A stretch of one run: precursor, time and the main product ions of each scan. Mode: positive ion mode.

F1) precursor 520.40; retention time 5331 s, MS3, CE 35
(184.0386 16)  (502.5556 100)

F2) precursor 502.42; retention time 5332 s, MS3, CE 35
(301.4823 4)  (307.6035 2)
(319.2197 12)  (443.4014 100)
(467.5435 4)

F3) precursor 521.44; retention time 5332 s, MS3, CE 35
(184.0180 27)  (185.0726 2)
(258.0806 4)  (503.4094 100)

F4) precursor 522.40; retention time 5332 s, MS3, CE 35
(184.0577 9)  (185.1179 4)
(502.6160 3)  (504.5339 100)

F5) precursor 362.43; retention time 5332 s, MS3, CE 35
(120.9770 20)  (145.0931 12)
(160.3125 13)  (161.1589 25)
(184.2241 25)  (210.2797 16)
(222.2333 7)  (233.1987 6)
(238.2070 50)  (243.2256 34)
(252.1631 8)  (254.1245 18)
(255.2970 19)  (261.3842 79)
(266.0847 19)  (268.1190 43)
(272.3450 6)  (300.5501 8)
(301.1725 16)  (306.6721 11)
(316.3036 97)  (318.4726 52)
(320.4016 24)  (334.2012 43)
(344.3858 100)

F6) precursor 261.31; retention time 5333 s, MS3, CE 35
(90.7987 4)  (131.0891 5)
(135.0518 5)  (145.1331 4)
(146.8260 2)  (149.2362 4)
(153.0140 3)  (159.1647 3)
(163.1930 19)  (173.3270 3)
(177.0609 4)  (187.3381 6)
(189.2383 3)  (201.2740 5)
(219.1544 2)  (233.1557 2)
(243.2631 100)

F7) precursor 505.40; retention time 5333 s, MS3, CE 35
(181.0991 3)  (186.4193 3)
(445.2964 54)  (446.3166 100)

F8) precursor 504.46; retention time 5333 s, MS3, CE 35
(162.7612 2)  (308.7879 2)
(319.7690 3)  (444.3447 28)
(445.3461 100)  (446.3505 19)

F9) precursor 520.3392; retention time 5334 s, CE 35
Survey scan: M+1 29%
(184.1126 15)  (502.4302 100)

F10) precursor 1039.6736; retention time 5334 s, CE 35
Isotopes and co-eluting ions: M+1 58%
(502.4993 40)  (520.4562 100)
(534.4999 7)  (623.2789 12)
(679.4391 2)  (685.4571 9)
(686.5388 3)  (980.4937 3)
(1020.4865 4)  (1021.4664 5)

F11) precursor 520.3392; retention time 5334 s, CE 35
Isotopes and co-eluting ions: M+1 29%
(183.9963 18)  (185.0509 5)
(502.8851 7)  (503.4921 100)
(504.4633 46)

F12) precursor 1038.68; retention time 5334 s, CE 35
(413.3607 3)  (441.3285 17)
(449.3023 4)  (454.9553 3)
(467.4625 7)  (554.4747 6)
(562.3568 3)  (564.4606 3)
(570.4232 9)  (580.5137 19)
(598.3436 3)  (620.9574 3)
(676.9943 3)  (679.3466 30)
(685.3990 70)  (695.3988 8)
(697.2611 4)  (748.1719 6)
(766.4264 3)  (776.3913 10)
(794.7971 4)  (808.3130 10)
(810.2722 7)  (812.6426 3)
(843.4490 4)  (861.1370 4)
(879.5806 7)  (880.5723 4)
(889.2859 3)  (907.4869 23)
(921.7429 8)  (923.8695 4)
(925.4893 13)  (1002.5151 9)
(1010.7505 3)  (1020.5826 100)

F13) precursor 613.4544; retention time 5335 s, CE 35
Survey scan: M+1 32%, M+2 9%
(245.2132 16)  (282.2617 3)
(370.2854 5)  (373.2736 2)
(385.3106 2)  (397.3867 4)
(399.3599 3)  (412.1837 34)
(413.3613 19)  (426.3250 100)
(427.3369 40)  (430.3737 7)
(440.7665 2)  (443.1936 8)
(444.4366 5)  (449.0044 2)
(466.5579 2)  (483.2476 8)
(500.7289 2)  (593.4814 4)
(596.2200 15)

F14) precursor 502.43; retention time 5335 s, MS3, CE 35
(163.0651 3)  (443.3703 100)

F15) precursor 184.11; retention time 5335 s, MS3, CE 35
(59.8864 10)  (85.9426 100)
(124.9528 57)

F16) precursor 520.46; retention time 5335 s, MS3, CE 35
(183.9902 21)  (502.4355 100)

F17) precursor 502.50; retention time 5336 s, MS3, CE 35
(145.1673 3)  (147.1958 6)
(162.9306 4)  (188.9588 3)
(319.0209 3)  (443.3988 100)

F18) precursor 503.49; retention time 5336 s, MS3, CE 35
(181.0298 3)  (308.8015 2)
(443.4328 6)  (444.3310 25)
(445.3798 100)

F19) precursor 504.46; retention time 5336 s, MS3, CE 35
(162.9123 3)  (222.9528 3)
(280.1344 2)  (444.2215 19)
(445.3248 100)

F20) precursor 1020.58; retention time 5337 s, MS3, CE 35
(336.4835 5)  (395.3547 13)
(409.5117 7)  (420.4239 6)
(423.1901 6)  (441.2092 5)
(449.3792 19)  (505.3105 5)
(526.7427 6)  (535.9502 7)
(568.2284 7)  (572.4329 5)
(578.7513 12)  (580.4006 27)
(661.7781 9)  (667.3198 14)
(677.6725 6)  (679.2713 46)
(685.3949 20)  (758.2473 10)
(790.6685 12)  (792.3171 8)
(794.3506 30)  (810.6007 13)
(861.3577 12)  (879.5665 34)
(887.5139 7)  (889.4216 23)
(893.5345 6)  (901.8058 8)
(905.7863 11)  (907.0378 16)
(907.7018 14)  (974.7982 18)
(993.0134 12)  (1002.5663 100)

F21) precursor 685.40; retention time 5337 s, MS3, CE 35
(201.1407 2)  (229.1296 4)
(245.3532 3)  (296.0789 5)
(326.1969 7)  (328.4296 7)
(341.9406 3)  (395.0975 14)
(396.5883 6)  (409.1419 5)
(423.0923 15)  (437.3416 9)
(441.3338 100)  (455.2222 12)
(459.0797 9)  (508.2372 30)
(509.1926 11)  (526.5633 6)
(536.4050 14)  (550.3901 2)
(552.6227 2)  (554.2820 28)
(568.1235 6)  (572.6974 6)
(622.3712 17)  (667.5239 16)

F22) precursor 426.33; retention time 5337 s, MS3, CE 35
(398.3474 100)

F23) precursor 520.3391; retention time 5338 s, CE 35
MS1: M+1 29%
(184.0270 11)  (502.4373 100)

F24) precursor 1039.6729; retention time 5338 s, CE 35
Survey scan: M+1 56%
(441.3254 2)  (502.5165 34)
(520.3807 100)  (534.4320 7)
(623.2853 9)  (679.3489 2)
(685.4448 22)  (686.5768 5)
(810.6577 2)  (907.4863 4)
(980.6233 3)  (1002.4634 2)
(1020.5710 19)  (1021.6709 7)

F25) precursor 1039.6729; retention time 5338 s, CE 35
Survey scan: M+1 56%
(502.4286 32)  (503.4095 7)
(520.3817 100)  (521.3723 28)
(534.3873 8)  (623.3160 10)
(624.3038 3)  (686.4247 4)
(1021.4965 4)

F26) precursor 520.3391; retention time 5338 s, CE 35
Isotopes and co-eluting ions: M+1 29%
(183.9949 13)  (185.0222 4)
(503.4044 100)  (504.4285 24)

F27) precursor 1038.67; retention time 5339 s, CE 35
(350.2968 6)  (354.2172 5)
(421.2194 5)  (441.4178 12)
(454.9886 9)  (467.1194 23)
(536.3860 12)  (554.3938 11)
(562.2377 12)  (570.4774 4)
(580.2837 22)  (598.5879 8)
(661.4181 19)  (667.4187 4)
(679.3412 23)  (685.5262 100)
(695.3248 5)  (713.3782 6)
(792.4219 7)  (794.1381 4)
(794.8308 5)  (808.2881 5)
(810.5209 41)  (812.3497 5)
(824.5997 6)  (879.5134 10)
(889.3993 16)  (905.6555 5)
(907.4918 41)  (921.4338 6)
(923.7821 6)  (925.7286 10)
(1002.7075 22)  (1010.5869 7)
(1019.9500 11)  (1020.7063 97)

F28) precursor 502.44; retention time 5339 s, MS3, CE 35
(162.9897 4)  (443.3467 100)

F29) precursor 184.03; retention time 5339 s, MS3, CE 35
(85.9513 100)  (124.9919 70)
(166.1910 4)

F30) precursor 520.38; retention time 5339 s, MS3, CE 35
(184.0926 15)  (502.4446 100)

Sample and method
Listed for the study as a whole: food metagenome, blank sample
MS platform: LTQ-FT (Thermo Fisher Scientific)
Sample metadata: food: Natto; organism: food metagenome
Project: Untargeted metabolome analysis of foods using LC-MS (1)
